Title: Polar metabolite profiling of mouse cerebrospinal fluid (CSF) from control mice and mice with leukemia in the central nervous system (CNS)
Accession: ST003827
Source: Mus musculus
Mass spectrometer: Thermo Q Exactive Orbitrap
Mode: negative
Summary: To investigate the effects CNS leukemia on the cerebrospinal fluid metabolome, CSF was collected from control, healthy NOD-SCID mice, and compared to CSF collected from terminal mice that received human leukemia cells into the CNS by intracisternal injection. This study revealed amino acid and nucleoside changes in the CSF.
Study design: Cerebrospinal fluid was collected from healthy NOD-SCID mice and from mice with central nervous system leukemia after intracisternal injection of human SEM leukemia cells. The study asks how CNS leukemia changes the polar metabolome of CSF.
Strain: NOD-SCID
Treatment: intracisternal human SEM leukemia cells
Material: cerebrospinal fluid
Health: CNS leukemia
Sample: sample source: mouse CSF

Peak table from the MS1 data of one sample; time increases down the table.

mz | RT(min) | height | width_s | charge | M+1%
262.062 | 8.54 | 1.4e6 | 8 | - | -
343.015 | 8.54 | 1.3e6 | 8 | - | -
325.024 | 8.54 | 1.2e6 | 7 | - | -
265.057 | 8.54 | 1.0e6 | 5 | - | -
315.020 | 8.54 | 1.0e6 | 6 | - | -
324.012 | 8.54 | 9.8e5 | 6 | - | -
315.036 | 8.54 | 8.5e5 | 6 | - | -
507.984 | 8.54 | 7.6e5 | 6 | - | -
371.010 | 8.54 | 6.9e5 | 5 | - | -
356.056 | 8.54 | 5.5e5 | 5 | - | -
432.053 | 8.54 | 5.4e5 | 6 | - | -
355.070 | 8.54 | 5.1e5 | 5 | - | -
547.961 | 8.54 | 5.1e5 | 5 | - | -
513.058 | 8.54 | 5.0e5 | 5 | - | -
467.104 | 8.54 | 4.3e5 | 3 | - | -
295.013 | 8.56 | 4.8e6 | 8 | - | -
460.048 | 8.56 | 1.4e6 | 9 | - | -
517.053 | 8.56 | 5.3e5 | 10 | - | -
321.046 | 8.57 | 5.0e6 | 17 | - | -
167.045 | 8.57 | 4.2e6 | 11 | - | -
431.051 | 8.57 | 3.5e6 | 6 | - | -
214.956 | 8.57 | 2.5e6 | 11 | - | -
215.068 | 8.57 | 1.5e6 | 10 | - | -
314.027 | 8.57 | 1.5e6 | 8 | 1 | 9
330.076 | 8.57 | 1.4e6 | 8 | - | -
343.034 | 8.57 | 1.3e6 | 10 | - | -
351.055 | 8.57 | 1.0e6 | 8 | - | -
331.089 | 8.57 | 8.6e5 | 6 | - | -
287.041 | 8.57 | 8.0e5 | 5 | - | -
318.987 | 8.57 | 7.5e5 | 6 | - | -
343.024 | 8.57 | 6.3e5 | 8 | - | -
248.078 | 8.57 | 5.2e5 | 5 | - | -
351.003 | 8.59 | 1.3e6 | 13 | - | -
155.012 | 8.59 | 3.7e6 | 16 | - | -
163.080 | 8.59 | 2.4e6 | 13 | - | -
83.014 | 8.59 | 1.3e6 | 32 | - | -
516.038 | 8.59 | 1.3e6 | 9 | - | -
391.001 | 8.59 | 1.1e6 | 11 | - | -
387.057 | 8.59 | 8.1e5 | 13 | - | -
395.084 | 8.59 | 7.6e5 | 5 | - | -
